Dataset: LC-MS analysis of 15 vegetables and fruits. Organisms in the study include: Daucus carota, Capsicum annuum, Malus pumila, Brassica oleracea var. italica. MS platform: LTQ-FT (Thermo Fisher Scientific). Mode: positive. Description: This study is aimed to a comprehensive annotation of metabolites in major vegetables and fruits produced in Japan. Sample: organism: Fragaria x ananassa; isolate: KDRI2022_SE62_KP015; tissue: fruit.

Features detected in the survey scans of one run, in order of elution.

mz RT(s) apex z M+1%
293.210 3567 1.2e4 - -
346.258 3567 1.1e4 - -
224.011 3567 6.3e3 - -
239.212 3575 5.1e3 - -
250.209 3575 4.6e3 - -
1165.706 3583 4.2e4 - -
392.283 3583 9.2e3 - -
357.134 3589 5.3e4 - -
847.061 3593 2.3e4 - -
846.070 3593 1.8e4 - -
677.020 3598 8.4e4 - -
513.414 3598 7.5e4 - -
537.373 3598 5.2e4 - -
276.184 3598 5.2e4 - -
614.739 3598 5.2e4 - -
279.192 3598 5.2e4 - -
750.202 3598 4.9e4 - -
747.087 3598 4.1e4 - -
671.964 3598 3.8e4 - -
964.827 3598 3.7e4 - -
284.171 3598 3.6e4 - -
748.641 3598 3.5e4 - -
610.569 3598 3.1e4 - -
674.484 3598 3.1e4 - -
615.789 3598 2.7e4 - -
615.341 3598 2.7e4 - -
967.417 3598 2.6e4 - -
587.336 3598 2.5e4 - -
1120.606 3598 2.2e4 - -
195.088 3598 9.7e3 - -
670.711 3602 2.3e4 - -
751.767 3602 2.0e4 - -
633.357 3602 1.6e4 - -
597.287 3607 7.3e4 - -
613.260 3607 6.6e4 - -
839.170 3629 9.3e3 - -
256.081 3629 7.2e3 - -
279.158 3633 4.5e3 - -
607.215 3639 2.7e4 1 26
666.368 3639 2.1e4 - -
